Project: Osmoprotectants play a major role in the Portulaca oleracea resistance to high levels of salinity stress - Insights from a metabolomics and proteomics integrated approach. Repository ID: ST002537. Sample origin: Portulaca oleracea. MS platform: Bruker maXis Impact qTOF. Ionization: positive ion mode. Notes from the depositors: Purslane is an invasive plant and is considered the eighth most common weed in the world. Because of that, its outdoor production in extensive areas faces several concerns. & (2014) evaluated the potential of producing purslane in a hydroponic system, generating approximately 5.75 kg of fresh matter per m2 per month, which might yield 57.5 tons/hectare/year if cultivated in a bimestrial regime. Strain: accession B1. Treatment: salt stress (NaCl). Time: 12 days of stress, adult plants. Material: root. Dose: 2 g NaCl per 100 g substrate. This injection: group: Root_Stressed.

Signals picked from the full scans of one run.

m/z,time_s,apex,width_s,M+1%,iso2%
119.1,127,1.3e3,8,-,-
159.0,131,1.5e3,8,-,-
142.0,137,1.6e3,11,-,-
225.1,139,1.2e3,5,-,-
203.0,141,1.5e3,4,-,-
159.0,141,1.4e3,5,-,-
119.1,143,1.5e3,7,-,-
142.0,144,1.8e3,9,-,-
225.1,148,1.2e3,3,-,-
203.0,148,1.2e3,3,-,-
119.1,151,1.8e3,4,-,-
198.1,153,1.4e3,2,-,-
535.9,154,1.7e3,7,-,-
441.0,155,1.9e3,7,-,-
615.0,156,1.6e3,7,-,-
292.0,156,2.0e3,9,-,-
149.0,157,1.8e3,26,-,-
137.1,160,1.3e3,4,-,-
119.1,164,1.3e3,2,-,-
84.1,167,2.4e3,6,-,-
142.0,168,1.7e3,29,-,-
431.0,169,2.0e3,6,-,-
243.0,170,1.7e3,9,-,-
210.1,179,2.5e3,9,-,-
203.0,179,1.5e3,6,-,-
119.1,180,1.6e3,17,-,-
203.0,187,1.9e3,6,-,-
342.2,193,2.2e3,8,-,-
119.1,194,1.8e3,7,-,-
159.0,196,1.4e3,7,-,-
142.0,198,2.1e3,9,-,-
119.1,203,1.5e3,4,-,-
119.1,207,1.3e3,4,-,-
149.0,209,1.9e3,36,-,-
203.0,211,1.3e3,3,-,-
149.0,214,1.5e3,3,-,-
142.0,221,1.5e3,19,-,-
159.0,222,1.1e3,3,-,-
149.0,223,1.7e3,11,-,-
119.1,226,1.4e3,5,-,-
142.0,229,1.6e3,7,-,-
149.0,231,1.9e3,22,-,-
203.0,232,1.3e3,3,-,-
119.1,241,1.8e3,10,-,-
142.0,245,1.8e3,9,-,-
203.0,252,1.6e3,2,-,-
149.0,254,1.6e3,5,-,-
119.1,256,1.7e3,27,-,-
203.0,259,1.4e3,5,-,-
159.0,260,1.3e3,2,-,-
149.0,266,1.9e3,12,-,-
159.0,271,1.5e3,3,-,-
142.0,274,1.9e3,23,-,-
225.1,275,1.3e3,2,-,-
149.0,278,1.5e3,4,-,-
203.0,281,1.2e3,2,-,-
142.0,283,1.5e3,4,-,-
165.1,286,1.5e3,2,-,-
102.1,289,1.4e3,4,-,-
664.1,292,2.4e3,3,-,-
119.1,292,1.9e3,10,-,-
102.1,293,2.4e3,5,-,-
203.0,295,1.2e3,6,-,-
142.0,295,1.4e3,6,-,-
149.0,295,1.8e3,10,-,-
142.0,302,1.2e3,2,-,-
102.1,302,1.3e3,6,-,-
119.1,303,1.8e3,9,-,-
149.0,309,1.9e3,33,-,-
88.1,314,1.9e3,5,-,-
119.1,318,1.3e3,5,-,-
142.0,318,1.4e3,5,-,-
136.1,319,2.4e3,3,-,-
102.1,320,1.3e3,4,-,-
195.1,324,1.6e3,18,-,-
152.1,329,2.3e3,3,-,-
225.1,330,1.7e3,12,-,-
102.1,330,1.5e3,10,-,-
88.1,331,1.7e3,4,-,-
119.1,334,1.4e3,4,-,-
149.0,335,1.7e3,14,-,-
105.0,336,1.4e3,6,-,-
225.1,336,1.6e3,10,-,-
252.2,345,1.7e3,7,-,-
142.0,347,1.1e3,2,-,-
149.0,347,1.4e3,3,-,-
87.0,351,2.1e3,1,-,-
225.1,352,1.6e3,10,-,-
149.0,353,1.8e3,13,-,-
119.1,354,1.6e3,9,-,-
222.1,357,1.7e3,15,-,-
334.1,359,1.7e3,9,-,-
314.1,362,2.1e3,3,-,-
208.1,364,1.9e3,11,-,-
218.0,364,1.6e3,7,-,-
365.1,365,1.9e3,2,-,-
198.1,365,1.8e3,3,-,-
202.0,365,2.2e3,4,-,-
202.0,366,1.6e3,4,-,-
87.0,367,1.5e3,7,-,-
102.1,367,1.5e3,15,-,-
334.1,368,1.9e3,14,-,-
105.0,368,1.3e3,4,-,-
225.1,370,1.5e3,6,-,-
119.1,370,1.3e3,10,-,-
102.1,371,1.5e3,15,-,-
326.2,371,1.3e3,2,-,-
149.0,372,1.7e3,19,-,-
87.0,381,1.7e3,7,-,-
225.1,382,1.6e3,9,-,-
220.1,382,1.4e3,2,-,-
622.2,385,1.9e3,3,-,-
87.0,387,1.6e3,5,-,-
105.0,387,1.2e3,2,-,-
331.2,388,2.0e3,4,-,-
225.1,388,1.6e3,5,-,-
180.1,389,1.5e3,3,-,-
380.2,389,1.5e3,3,-,-
149.0,391,1.4e3,9,-,-
370.0,392,2.2e3,8,-,-
655.2,392,1.9e3,3,-,-
686.1,392,1.9e3,2,-,-
180.1,393,2.3e3,3,-,-
281.1,393,1.8e3,4,-,-
263.1,393,2.1e3,4,-,-
316.1,393,1.9e3,4,-,-
119.1,395,1.7e3,7,-,-
330.1,397,1.4e3,2,-,-
142.0,398,1.3e3,3,-,-
225.1,399,1.3e3,2,-,-
193.0,402,1.5e3,6,-,-
87.0,402,1.7e3,15,-,-
225.1,404,1.7e3,4,-,-
105.0,405,1.5e3,8,-,-
119.1,406,1.7e3,4,-,-
375.1,408,2.1e3,3,-,-
474.2,408,2.2e3,3,-,-
345.1,409,2.0e3,3,-,-
433.1,409,1.9e3,4,-,-
87.0,409,1.8e3,5,-,-
337.1,411,1.1e3,2,-,-
119.1,412,1.6e3,6,-,-
332.1,412,2.1e3,2,-,-
165.1,412,1.3e3,3,-,-
103.1,413,2.5e3,99,-,-
225.1,414,1.4e3,8,-,-
227.1,415,1.3e3,4,-,-
192.1,417,1.7e3,4,-,-
159.1,417,1.4e3,2,-,-
119.1,418,1.6e3,9,-,-
375.1,421,1.5e3,1,-,-
345.1,421,1.7e3,3,-,-
346.1,421,1.5e3,3,-,-
149.0,422,1.5e3,15,-,-
225.1,422,1.4e3,7,-,-
273.1,423,2.1e3,3,-,-
324.1,424,1.4e3,2,-,-
225.1,426,1.8e3,6,-,-
420.1,426,1.8e3,2,-,-
223.1,431,2.0e3,3,-,-
195.1,432,1.9e3,6,-,-
119.1,440,1.8e3,16,-,-
222.1,442,1.6e3,2,-,-
420.1,442,2.2e3,3,-,-
105.0,443,1.3e3,2,-,-
225.1,443,1.3e3,7,-,-
346.1,447,1.3e3,2,-,-
130.2,447,1.5e3,3,-,-
327.2,448,2.3e3,3,-,-
287.1,449,1.5e3,4,-,-
119.1,450,1.8e3,7,-,-
213.1,451,2.5e3,4,-,-
298.1,452,1.3e3,2,-,-
758.3,453,1.3e3,2,-,-
211.1,454,2.1e3,4,-,-
287.1,456,1.9e3,3,-,-
142.0,457,1.2e3,2,-,-
119.1,461,1.8e3,8,-,-
314.1,462,1.1e3,4,-,-
371.2,463,1.8e3,3,-,-
391.1,463,1.6e3,2,-,-
195.1,463,1.4e3,2,-,-
177.1,467,2.2e3,5,-,-
119.1,467,1.6e3,7,-,-
286.1,469,1.4e3,4,-,-
357.1,470,2.4e3,4,-,-
225.1,473,1.8e3,8,-,-
96.0,473,1.3e3,8,-,-
207.1,474,1.5e3,3,-,-
225.1,474,1.4e3,3,-,-
105.0,475,1.5e3,6,-,-
119.1,479,2.0e3,9,-,-
96.5,481,1.4e3,4,-,-
302.1,483,2.0e3,7,-,-
119.1,484,1.7e3,15,-,-
225.1,489,2.0e3,16,-,-
142.0,491,1.5e3,6,-,-
96.0,497,1.4e3,8,-,-
418.1,498,1.9e3,3,-,-
225.1,500,1.4e3,1,-,-
